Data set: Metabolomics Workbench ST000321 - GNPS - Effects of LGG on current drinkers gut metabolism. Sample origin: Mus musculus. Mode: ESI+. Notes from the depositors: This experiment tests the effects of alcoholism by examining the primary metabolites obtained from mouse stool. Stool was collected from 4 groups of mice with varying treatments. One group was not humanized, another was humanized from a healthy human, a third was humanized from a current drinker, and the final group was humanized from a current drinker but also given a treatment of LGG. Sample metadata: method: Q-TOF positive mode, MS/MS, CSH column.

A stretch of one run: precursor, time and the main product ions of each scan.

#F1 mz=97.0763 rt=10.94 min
42.034 ... 23
56.049 ... 100
56.072 ... 14
60.932 ... 18
77.095 ... 18
91.958 ... 12
97.078 ... 50

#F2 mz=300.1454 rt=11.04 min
41.973 ... 4
45.032 ... 7
56.057 ... 4
60.080 ... 3
67.038 ... 3
67.057 ... 4
81.066 ... 14
90.887 ... 6
93.057 ... 6
106.064 ... 54
106.103 ... 7
121.012 ... 7
149.043 ... 6
166.871 ... 4
208.068 ... 14
224.751 ... 5
282.129 ... 9
300.145 ... 100

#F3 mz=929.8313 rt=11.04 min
45.044 ... 100
69.042 ... 14
69.056 ... 8
139.115 ... 22
164.151 ... 10
462.708 ... 6
509.424 ... 14
601.513 ... 56
602.519 ... 48
603.540 ... 7
629.555 ... 29
630.543 ... 60
631.558 ... 24
631.652 ... 7
632.572 ... 18
633.566 ... 15
708.004 ... 8
912.802 ... 11

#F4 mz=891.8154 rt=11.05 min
42.030 ... 13
42.045 ... 5
59.060 ... 100
60.065 ... 12
60.082 ... 13
100.972 ... 10
120.152 ... 5
250.782 ... 6
304.247 ... 5
541.707 ... 10
546.530 ... 6
561.725 ... 11
629.784 ... 12
680.878 ... 5
766.269 ... 5
819.212 ... 6
840.555 ... 4
881.422 ... 5

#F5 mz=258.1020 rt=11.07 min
72.039 ... 6
72.060 ... 3
91.084 ... 3
93.057 ... 8
95.051 ... 2
98.964 ... 13
106.064 ... 100
113.883 ... 3
133.009 ... 4
170.069 ... 4
170.211 ... 2
186.062 ... 9
190.150 ... 3
225.933 ... 8
230.253 ... 7
241.214 ... 2
246.822 ... 3

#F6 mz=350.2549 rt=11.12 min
45.034 ... 9
56.052 ... 18
59.029 ... 15
87.063 ... 100
87.110 ... 7
105.936 ... 5
115.093 ... 99
117.073 ... 15
131.056 ... 14
131.078 ... 7
143.082 ... 18
171.121 ... 18
171.152 ... 13
191.984 ... 7
226.871 ... 10
282.270 ... 6
282.307 ... 6
308.186 ... 5

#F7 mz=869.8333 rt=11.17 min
67.930 ... 1
581.555 ... 3
582.551 ... 100
582.756 ... 2
582.886 ... 2
583.114 ... 1
583.366 ... 1
583.559 ... 7
583.708 ... 2
583.894 ... 2
584.565 ... 36
584.695 ... 2
584.795 ... 1
585.552 ... 3
585.608 ... 2
721.067 ... 2
782.736 ... 2
810.745 ... 1

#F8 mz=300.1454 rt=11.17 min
77.890 ... 2
89.064 ... 4
92.046 ... 7
93.057 ... 18
93.117 ... 2
106.066 ... 64
106.133 ... 3
110.061 ... 8
132.004 ... 3
165.041 ... 11
196.024 ... 5
200.123 ... 4
208.057 ... 6
208.084 ... 4
209.046 ... 6
278.094 ... 2
282.131 ... 21
300.144 ... 100

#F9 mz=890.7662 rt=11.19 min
59.061 ... 6
228.106 ... 4
355.073 ... 8
355.126 ... 2
365.659 ... 3
473.670 ... 3
482.799 ... 3
546.984 ... 2
569.577 ... 4
591.539 ... 3
603.550 ... 3
604.126 ... 3
604.636 ... 2
617.545 ... 6
648.712 ... 6
686.764 ... 3
699.727 ... 3
890.763 ... 100

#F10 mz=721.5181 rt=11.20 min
59.061 ... 100
239.051 ... 5
248.296 ... 5
271.884 ... 4
327.338 ... 4
356.014 ... 4
374.025 ... 6
397.281 ... 43
413.157 ... 3
443.110 ... 4
495.270 ... 7
506.144 ... 7
541.436 ... 4
600.672 ... 3
626.703 ... 4
683.952 ... 3
694.512 ... 3
712.644 ... 3

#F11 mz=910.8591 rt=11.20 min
59.060 ... 100
60.086 ... 11
70.940 ... 2
146.099 ... 3
166.811 ... 2
217.188 ... 4
292.699 ... 3
295.721 ... 3
372.798 ... 3
395.888 ... 2
446.174 ... 6
446.368 ... 2
542.640 ... 2
589.156 ... 2
604.520 ... 3
658.725 ... 5
838.324 ... 3
879.735 ... 6

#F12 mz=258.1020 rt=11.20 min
49.987 ... 5
55.052 ... 23
63.036 ... 6
93.058 ... 20
106.066 ... 100
106.137 ... 6
150.924 ... 6
156.079 ... 8
168.042 ... 12
175.104 ... 27
186.053 ... 56
200.102 ... 27
220.054 ... 19
222.074 ... 20
222.125 ... 9
240.083 ... 24
240.126 ... 8
258.103 ... 81

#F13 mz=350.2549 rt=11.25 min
86.946 ... 10
87.062 ... 82
87.086 ... 16
89.038 ... 13
106.942 ... 19
115.055 ... 22
115.094 ... 100
117.072 ... 28
143.086 ... 36
143.120 ... 13
164.040 ... 11
171.121 ... 29
171.170 ... 11
174.169 ... 8
175.102 ... 8
248.232 ... 8
251.026 ... 13
294.972 ... 8

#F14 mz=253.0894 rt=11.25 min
42.036 ... 11
43.053 ... 5
55.026 ... 5
59.060 ... 100
103.883 ... 3
107.087 ... 18
108.922 ... 12
108.991 ... 4
116.964 ... 36
164.093 ... 9
192.085 ... 17
195.014 ... 9
235.173 ... 10

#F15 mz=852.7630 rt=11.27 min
57.071 ... 2
99.117 ... 2
111.112 ... 3
173.948 ... 2
354.113 ... 4
490.298 ... 2
514.142 ... 2
551.497 ... 35
551.641 ... 3
579.534 ... 100
579.690 ... 4
579.771 ... 3
580.153 ... 2
580.562 ... 6
582.456 ... 2
607.542 ... 2
739.039 ... 5
837.541 ... 2

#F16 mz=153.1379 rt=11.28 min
43.020 ... 40
43.061 ... 11
50.964 ... 19
56.051 ... 27
56.083 ... 8
57.060 ... 8
57.069 ... 9
67.061 ... 11
81.073 ... 8
83.062 ... 23
95.058 ... 21
95.085 ... 18
96.066 ... 100
96.100 ... 18
119.061 ... 18
124.100 ... 22
137.109 ... 9

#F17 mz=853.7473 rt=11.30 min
249.253 ... 9
438.349 ... 10
467.076 ... 9
469.400 ... 6
551.505 ... 49
551.601 ... 9
552.497 ... 34
552.711 ... 13
552.777 ... 6
554.802 ... 7
579.531 ... 100
579.768 ... 14
580.529 ... 96
580.750 ... 10
583.264 ... 17
594.367 ... 6
607.852 ... 18
681.462 ... 6

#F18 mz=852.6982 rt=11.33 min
56.010 ... 6
59.067 ... 3
154.135 ... 4
170.196 ... 2
171.147 ... 9
171.181 ... 2
216.925 ... 2
222.133 ... 2
293.707 ... 2
506.243 ... 3
551.490 ... 10
577.516 ... 5
579.524 ... 16
579.755 ... 2
581.528 ... 3
804.753 ... 3
845.287 ... 2
852.692 ... 100

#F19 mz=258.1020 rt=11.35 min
73.070 ... 3
80.048 ... 3
92.046 ... 7
93.059 ... 32
106.065 ... 100
148.047 ... 9
151.018 ... 22
151.088 ... 4
156.063 ... 3
170.038 ... 12
170.085 ... 4
186.058 ... 15
192.933 ... 3
194.156 ... 4
222.065 ... 3
222.099 ... 3
224.052 ... 15
258.098 ... 54

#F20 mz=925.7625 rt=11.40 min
50.027 ... 2
91.887 ... 2
217.077 ... 2
232.166 ... 4
342.265 ... 2
423.174 ... 3
423.258 ... 2
423.376 ... 3
423.456 ... 2
438.780 ... 2
634.123 ... 2
711.732 ... 5
740.787 ... 3
741.118 ... 3
858.018 ... 3
916.536 ... 4
917.215 ... 2
925.764 ... 100

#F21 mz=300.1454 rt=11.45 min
93.058 ... 25
93.099 ... 3
106.064 ... 52
118.966 ... 2
152.134 ... 2
176.107 ... 2
183.013 ... 2
186.105 ... 7
208.054 ... 6
241.097 ... 4
246.273 ... 2
254.095 ... 3
264.120 ... 10
282.131 ... 12
282.171 ... 2
300.146 ... 100

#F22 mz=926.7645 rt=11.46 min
124.018 ... 8
136.067 ... 6
151.002 ... 4
153.153 ... 4
346.253 ... 5
402.113 ... 4
402.813 ... 7
421.284 ... 4
453.240 ... 6
528.515 ... 4
545.642 ... 5
552.787 ... 4
617.442 ... 7
650.256 ... 6
668.991 ... 4
786.450 ... 4
921.621 ... 8
926.767 ... 100

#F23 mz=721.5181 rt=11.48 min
42.033 ... 7
59.061 ... 100
60.062 ... 4
91.013 ... 3
120.851 ... 3
279.151 ... 4
320.875 ... 6
390.993 ... 5
397.271 ... 35
397.325 ... 9
434.471 ... 3
472.492 ... 3
529.447 ... 2
551.361 ... 3
551.432 ... 2
652.582 ... 8
663.496 ... 3
690.981 ... 3

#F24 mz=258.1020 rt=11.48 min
93.056 ... 22
106.065 ... 100
133.013 ... 9
133.038 ... 2
156.875 ... 3
162.907 ... 3
167.138 ... 2
168.040 ... 4
187.065 ... 13
187.106 ... 5
224.052 ... 2
240.079 ... 15

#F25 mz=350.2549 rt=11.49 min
45.032 ... 72
59.050 ... 31
81.071 ... 37
87.066 ... 37
89.055 ... 100
89.089 ... 11
108.115 ... 15
111.043 ... 11
115.057 ... 42
115.095 ... 59
117.072 ... 38
138.018 ... 10
151.100 ... 10
217.145 ... 16
240.858 ... 11
301.347 ... 11
328.404 ... 11
339.922 ... 10

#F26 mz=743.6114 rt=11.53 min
64.975 ... 25
64.998 ... 20
99.121 ... 22
175.886 ... 44
205.799 ... 37
216.920 ... 34
256.913 ... 14
299.237 ... 100
324.678 ... 14
327.270 ... 15
328.690 ... 14
328.768 ... 15
379.451 ... 15
522.710 ... 16
595.208 ... 14
611.660 ... 17
685.434 ... 70
734.489 ... 18

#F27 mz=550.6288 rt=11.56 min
70.911 ... 2
86.096 ... 7
147.043 ... 3
149.819 ... 2
191.817 ... 2
208.780 ... 2
281.707 ... 2
315.389 ... 2
346.295 ... 5
362.873 ... 2
396.035 ... 2
398.928 ... 2
429.923 ... 6
432.235 ... 2
459.018 ... 3
468.380 ... 2
550.624 ... 100

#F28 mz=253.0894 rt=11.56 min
43.052 ... 4
43.065 ... 4
45.048 ... 9
59.060 ... 100
59.081 ... 30
106.060 ... 12
106.078 ... 7
116.965 ... 55
117.043 ... 4
117.081 ... 5
134.984 ... 4
155.095 ... 4
165.109 ... 15
205.877 ... 4
208.788 ... 4
235.239 ... 3

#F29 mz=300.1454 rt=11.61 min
45.040 ... 24
59.056 ... 11
67.040 ... 14
87.063 ... 14
106.065 ... 95
106.120 ... 4
109.877 ... 6
133.088 ... 14
147.026 ... 11
165.036 ... 9
186.056 ... 8
210.258 ... 4
236.092 ... 6
242.159 ... 7
252.078 ... 7
270.095 ... 18
282.130 ... 8
300.147 ... 100

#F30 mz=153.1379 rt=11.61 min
43.022 ... 10
56.049 ... 17
81.044 ... 10
84.051 ... 6
96.067 ... 100
104.135 ... 8
109.078 ... 21
114.092 ... 8
119.028 ... 5
123.871 ... 7
127.088 ... 6
